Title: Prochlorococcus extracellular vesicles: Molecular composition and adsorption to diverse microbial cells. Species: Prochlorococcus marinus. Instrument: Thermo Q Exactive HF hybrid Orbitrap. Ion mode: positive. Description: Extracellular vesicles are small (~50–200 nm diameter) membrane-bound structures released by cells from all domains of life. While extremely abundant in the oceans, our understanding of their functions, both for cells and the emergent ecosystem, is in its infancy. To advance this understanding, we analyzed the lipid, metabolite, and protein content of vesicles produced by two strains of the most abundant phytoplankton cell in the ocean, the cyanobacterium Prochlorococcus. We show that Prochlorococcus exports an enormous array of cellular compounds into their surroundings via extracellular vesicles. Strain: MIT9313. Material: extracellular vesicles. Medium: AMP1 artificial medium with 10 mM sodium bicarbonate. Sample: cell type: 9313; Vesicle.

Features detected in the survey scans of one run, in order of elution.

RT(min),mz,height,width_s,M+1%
12.64,396.970,4.5e4,106,-
12.66,143.048,2.2e5,159,-
12.66,223.987,1.1e5,99,-
12.66,212.986,8.8e4,111,-
12.66,125.045,7.8e4,159,-
12.66,528.354,7.0e4,156,-
12.66,222.057,5.1e4,141,-
12.66,284.927,4.1e4,34,-
12.67,193.057,9.2e4,156,-
12.67,437.997,8.6e4,87,-
12.67,165.030,7.0e4,144,-
12.67,124.004,6.9e4,140,-
12.70,238.951,6.6e4,104,-
12.72,137.984,1.6e5,144,-
12.74,165.064,1.5e5,24,-
12.75,163.033,4.2e5,145,-
12.75,124.044,3.8e5,158,-
12.75,219.989,2.9e5,141,-
12.75,231.983,2.2e5,109,27
12.75,142.052,2.0e5,157,-
12.75,303.960,7.4e4,107,-
12.75,284.988,6.8e4,84,-
12.75,184.108,4.1e4,162,-
12.75,154.005,4.1e4,87,-
12.77,221.987,9.0e4,112,-
12.77,270.012,6.1e4,142,-
12.77,239.964,5.1e4,35,-
12.77,439.995,4.0e4,78,-
12.78,237.987,4.2e5,110,-
12.78,253.965,1.7e5,107,-
12.78,254.999,5.0e4,33,-
12.78,134.118,3.9e4,31,-
12.80,97.992,3.4e5,156,-
12.80,223.039,7.9e4,108,-
12.80,346.950,4.7e4,35,-
12.80,140.015,4.0e4,28,-
12.80,226.936,3.8e4,30,-
12.80,225.984,3.7e4,41,-
12.81,143.067,1.1e5,147,-
12.81,155.982,9.7e4,146,-
12.85,100.025,4.0e4,151,-
12.85,333.027,3.9e4,32,-
12.85,454.961,3.7e4,41,-
12.86,122.007,3.8e5,145,-
12.86,166.071,3.0e5,156,-
12.86,237.001,1.5e5,114,-
12.86,199.006,1.5e5,145,-
12.88,166.046,1.2e5,137,-
12.88,224.024,4.0e4,23,-
12.88,305.957,3.7e4,9,-
12.89,82.014,2.8e5,159,-
12.89,195.974,1.4e5,112,-
12.89,167.061,4.3e4,19,-
12.91,84.012,4.5e4,153,-
12.93,259.963,1.9e5,7,-
12.93,181.048,1.6e5,161,-
12.93,241.953,6.8e4,7,-
12.93,281.945,6.6e4,33,-
12.93,257.930,5.5e4,5,-
12.93,261.961,5.4e4,26,-
12.94,242.999,4.3e5,9,13
12.94,276.975,1.9e5,10,-
12.94,201.973,1.9e5,11,-
12.94,223.033,1.7e5,10,-
12.94,223.955,1.5e5,6,-
12.94,303.921,1.3e5,5,-
12.94,217.951,9.5e4,9,-
12.94,183.078,6.9e4,119,-
12.94,260.964,6.2e4,7,-
12.94,342.004,4.9e4,4,-
12.96,260.997,4.4e5,10,24
12.96,442.912,1.1e5,6,-
12.96,362.946,8.7e4,5,-
12.96,304.987,8.6e4,9,-
12.96,280.984,7.7e4,9,-
12.96,400.931,7.3e4,7,-
12.97,348.977,1.9e5,10,32
12.97,401.899,8.5e4,11,-
12.97,373.094,8.0e4,7,-
12.97,540.877,6.2e4,5,-
12.97,285.030,5.8e4,27,-
12.97,155.129,5.6e4,72,-
12.97,360.950,5.6e4,7,-
12.97,356.941,5.6e4,16,-
12.97,578.795,5.2e4,26,-
12.97,323.967,4.9e4,33,-
12.97,619.809,4.8e4,4,-
12.97,222.012,4.7e4,72,-
12.97,320.964,4.6e4,7,-
12.97,439.883,4.2e4,7,-
12.97,324.963,4.2e4,9,-
12.99,515.840,8.8e4,8,-
12.99,279.983,7.5e4,21,-
12.99,774.733,6.9e4,13,-
12.99,115.061,5.1e4,17,-
12.99,796.714,4.8e4,12,-
12.99,474.824,4.3e4,14,-
12.99,341.965,4.0e4,12,-
13.00,377.960,1.2e5,25,-
13.00,597.827,9.1e4,11,56
13.00,676.771,8.2e4,21,-
13.00,572.788,6.2e4,26,-
13.00,207.073,4.8e4,81,-
13.02,458.850,1.9e5,46,-
13.02,654.786,8.0e4,12,-
13.02,872.707,3.9e4,7,-
13.02,776.728,3.7e4,15,-
13.04,112.062,7.7e4,19,-
13.04,144.081,5.5e4,46,-
13.05,355.934,5.2e4,23,-
13.05,480.830,4.9e4,8,-
13.05,211.181,4.7e4,81,-
13.07,576.799,5.7e4,8,-
13.07,107.061,4.6e4,165,-
13.07,527.995,4.5e4,63,-
13.07,754.754,4.4e4,7,-
13.07,696.746,3.7e4,12,-
13.08,142.119,7.8e4,33,-
13.08,169.097,4.1e4,182,-
13.10,146.980,2.2e5,328,-
13.10,252.144,3.9e4,9,-
13.12,475.937,7.3e4,26,-
13.12,183.143,4.0e4,19,-
13.12,394.353,4.0e4,15,-
13.14,353.936,8.9e4,47,-
13.14,158.096,5.2e4,41,-
13.14,438.379,4.3e4,9,-
13.14,160.133,4.1e4,178,-
13.15,223.116,3.4e5,776,-
13.15,271.283,5.2e4,211,-
13.15,163.076,4.4e4,186,-
13.17,478.822,6.6e4,37,-
13.17,216.085,6.3e4,30,-
13.17,498.868,4.1e4,71,-
13.18,180.113,3.8e4,10,-
13.20,226.180,9.4e4,373,-
13.20,576.799,4.6e4,26,-
13.20,93.022,4.1e4,78,-
13.20,139.050,3.8e4,39,-
13.20,92.037,3.8e4,13,-
13.22,242.223,1.8e5,65,-
13.22,139.062,4.4e4,40,-
13.23,513.844,4.9e4,65,-
13.23,199.119,4.4e4,12,-
13.23,172.153,3.9e4,15,-
13.25,172.144,7.0e4,34,-
13.25,654.790,5.5e4,29,-
13.25,225.196,4.4e4,243,-
13.25,190.957,3.7e4,74,-
13.26,183.975,1.4e5,196,-
13.26,262.907,1.1e5,66,-
13.26,192.138,4.3e4,36,-
13.26,84.058,3.9e4,6,-
13.28,219.187,1.4e5,120,-
13.28,382.866,4.2e4,22,-
13.28,477.913,4.0e4,22,-
13.28,121.076,4.0e4,149,-
13.28,187.098,3.9e4,81,-
13.28,133.076,3.8e4,5,-
13.28,324.963,3.7e4,10,-
13.30,798.693,4.2e4,24,-
13.30,277.199,3.7e4,41,-
13.31,776.711,6.0e4,93,-
13.31,514.838,4.2e4,46,-
13.31,272.970,4.1e4,49,-
13.33,270.279,2.4e5,253,-
13.33,304.176,9.7e4,48,-
13.33,163.978,4.1e4,21,-
13.34,456.841,3.1e5,180,-
13.34,228.207,4.3e4,68,-
13.34,220.170,4.1e4,36,-
13.36,554.818,1.8e5,180,-
13.36,460.824,1.1e5,66,-
13.36,158.129,7.8e4,58,-
13.36,240.925,7.1e4,62,-
13.36,774.731,4.2e4,6,-
13.36,187.126,4.1e4,23,-
13.36,754.728,4.0e4,6,-
13.36,400.244,3.8e4,8,-
13.38,188.958,4.2e4,93,-
13.38,474.824,4.1e4,11,-
13.38,84.058,4.0e4,66,-
13.41,113.060,4.4e4,162,-
13.43,358.876,9.7e4,135,-
13.43,396.861,5.5e4,69,-
13.43,188.093,4.6e4,98,-
13.43,150.112,4.4e4,52,-
13.43,354.051,4.2e4,16,-
13.43,129.070,3.9e4,31,-
13.45,634.783,1.3e5,97,-
13.45,457.841,6.8e4,143,-
13.46,416.860,4.8e5,90,-
13.46,336.894,3.6e5,101,-
13.46,164.930,8.9e4,62,-
13.46,117.070,4.1e4,12,-
13.48,438.843,3.7e5,90,-
13.48,678.740,7.0e4,87,-
13.55,115.060,4.1e4,7,-
13.57,536.807,6.3e4,85,-
13.59,522.203,2.8e5,25,21
